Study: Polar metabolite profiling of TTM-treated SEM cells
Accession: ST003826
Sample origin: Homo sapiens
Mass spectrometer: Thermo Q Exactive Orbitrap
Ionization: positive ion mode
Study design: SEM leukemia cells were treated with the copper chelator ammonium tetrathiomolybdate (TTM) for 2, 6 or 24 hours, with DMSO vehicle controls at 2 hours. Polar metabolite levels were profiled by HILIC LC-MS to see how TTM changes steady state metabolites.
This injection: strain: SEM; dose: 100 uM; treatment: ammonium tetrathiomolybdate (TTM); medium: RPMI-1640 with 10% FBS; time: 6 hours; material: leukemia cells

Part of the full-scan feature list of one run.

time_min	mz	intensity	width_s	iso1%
7.47	281.077	1.4e5	7	-
7.47	214.100	1.3e5	9	-
7.49	148.061	6.4e5	27	-
7.49	190.085	3.0e5	14	-
7.49	124.063	2.2e5	16	-
7.49	296.075	1.9e5	25	-
7.49	434.130	1.8e5	46	-
7.49	164.067	1.4e5	8	-
7.49	198.149	1.3e5	8	-
7.51	409.146	8.2e5	14	-
7.51	339.140	7.2e5	22	-
7.51	174.040	6.6e5	29	-
7.51	208.046	4.0e5	36	-
7.51	308.157	3.3e5	24	-
7.51	154.070	2.9e5	18	-
7.51	122.082	2.6e5	10	-
7.51	110.024	2.2e5	35	-
7.51	354.140	1.7e5	27	-
7.51	162.009	1.3e5	10	-
7.53	194.066	5.1e5	18	-
7.53	150.128	4.7e5	262	-
7.53	148.097	2.8e5	17	-
7.53	194.057	2.1e5	31	-
7.53	342.082	1.9e5	37	-
7.53	122.024	1.6e5	33	-
7.53	412.146	1.3e5	10	-
7.55	316.065	2.2e5	21	-
7.55	416.120	1.5e5	24	-
7.55	272.113	1.2e5	6	-
7.59	191.103	6.6e5	27	-
7.59	138.092	2.9e5	93	-
7.59	332.332	2.2e5	16	-
7.59	172.024	1.8e5	14	-
7.59	203.075	1.7e5	7	-
7.60	224.103	1.7e5	15	-
7.60	536.167	1.6e5	8	-
7.60	193.061	1.5e5	15	-
7.60	109.102	1.3e5	18	-
7.62	230.028	8.0e5	28	-
7.62	160.134	4.1e5	15	-
7.62	177.087	3.9e5	30	-
7.62	211.108	3.2e5	16	-
7.62	117.114	2.8e5	24	-
7.62	389.120	1.9e5	27	-
7.62	87.092	1.7e5	7	-
7.62	125.035	1.7e5	14	-
7.62	312.071	1.6e5	26	-
7.62	177.132	1.4e5	6	-
7.62	143.054	1.2e5	12	-
7.64	176.129	6.2e5	16	-
7.64	236.015	6.1e5	26	-
7.64	264.072	2.2e5	27	-
7.64	251.989	2.0e5	15	-
7.64	276.119	1.7e5	9	-
7.64	324.110	1.7e5	8	-
7.64	363.093	1.5e5	16	-
7.66	296.098	3.6e5	17	-
7.66	402.104	1.7e5	29	-
7.66	363.141	1.5e5	20	-
7.66	336.093	1.5e5	12	-
7.66	244.191	1.3e5	8	-
7.66	361.077	1.2e5	12	-
7.68	144.102	6.7e5	14	-
7.68	318.081	5.8e5	20	-
7.68	89.035	4.3e5	14	-
7.68	271.152	3.2e5	37	-
7.68	279.091	2.8e5	38	-
7.68	345.081	2.8e5	30	-
7.68	403.086	2.8e5	28	-
7.68	314.135	2.0e5	16	-
7.68	206.067	1.8e5	23	-
7.68	327.130	1.6e5	15	-
7.68	197.056	1.5e5	9	-
7.68	316.114	1.5e5	13	-
7.68	408.151	1.5e5	15	-
7.68	396.114	1.4e5	10	-
7.68	449.338	1.4e5	9	-
7.68	115.087	1.4e5	13	-
7.70	245.114	8.6e5	24	-
7.70	205.082	2.3e5	24	-
7.70	259.140	2.0e5	14	-
7.70	241.119	1.6e5	10	-
7.70	331.065	1.5e5	22	-
7.72	287.077	4.4e5	21	-
7.72	123.100	2.5e5	59	-
7.72	122.060	1.5e5	6	-
7.72	251.124	1.5e5	10	-
7.74	266.066	2.8e5	15	-
7.74	373.075	2.4e5	21	-
7.74	277.090	2.1e5	9	-
7.74	438.125	1.7e5	35	-
7.74	312.093	1.7e5	16	-
7.74	426.125	1.7e5	16	-
7.74	147.029	1.7e5	30	-
7.76	112.040	7.6e5	56	-
7.76	426.989	7.2e5	13	-
7.76	302.099	3.3e5	20	-
7.76	410.130	2.2e5	21	-
7.76	244.094	1.7e5	17	-
7.78	230.187	7.1e5	24	-
